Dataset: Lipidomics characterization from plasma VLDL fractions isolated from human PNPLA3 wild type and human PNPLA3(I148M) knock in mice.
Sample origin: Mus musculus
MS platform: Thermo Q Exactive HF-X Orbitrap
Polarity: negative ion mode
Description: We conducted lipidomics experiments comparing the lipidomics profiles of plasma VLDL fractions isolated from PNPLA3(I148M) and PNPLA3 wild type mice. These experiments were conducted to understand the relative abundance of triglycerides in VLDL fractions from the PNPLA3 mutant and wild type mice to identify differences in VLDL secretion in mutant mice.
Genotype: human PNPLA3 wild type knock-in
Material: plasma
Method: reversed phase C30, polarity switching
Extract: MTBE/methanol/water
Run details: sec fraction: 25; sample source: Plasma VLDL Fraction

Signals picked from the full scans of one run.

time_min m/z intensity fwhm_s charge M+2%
12.32 592.8292 8.2e4 10 - -
12.32 852.9655 8.0e4 20 - -
12.32 239.0668 7.7e4 13 - -
12.32 436.9779 7.3e4 10 - -
12.32 544.8268 6.7e4 7 - -
12.33 263.9854 1.8e5 16 - -
12.33 341.1082 1.6e5 9 - -
12.33 328.9040 1.2e5 9 - -
12.33 372.1265 1.1e5 30 - -
12.33 202.9286 1.1e5 13 - -
12.33 331.9729 1.0e5 15 - -
12.33 446.9065 9.6e4 6 - -
12.33 236.9297 8.9e4 39 - -
12.33 237.0756 8.5e4 28 - -
12.33 457.9634 8.3e4 8 - -
12.33 528.9374 8.0e4 6 - -
12.35 506.8718 2.7e5 17 - -
12.35 850.6272 2.6e5 10 1 -
12.35 267.0680 2.5e5 15 - -
12.35 327.0926 1.7e5 10 - -
12.35 747.6126 1.5e5 15 - -
12.35 427.1063 1.4e5 10 - -
12.35 356.9821 1.3e5 11 - -
12.35 541.8619 1.0e5 13 - -
12.35 769.5727 9.6e4 10 - -
12.35 253.0891 9.5e4 7 - -
12.35 722.6181 9.4e4 6 - -
12.35 357.1372 9.3e4 9 - -
12.35 736.5851 7.9e4 7 - -
12.35 384.1141 7.8e4 10 - -
12.35 397.0962 7.8e4 7 - -
12.35 499.4359 7.1e4 13 - -
12.35 301.5258 6.9e4 28 - -
12.35 398.1296 6.8e4 9 - -
12.36 414.1248 2.4e5 10 - -
12.36 428.1015 2.2e5 8 - -
12.36 386.1298 2.0e5 13 - -
12.36 540.8335 1.6e5 18 - -
12.36 721.5869 1.5e5 14 - -
12.36 355.1243 1.5e5 7 - -
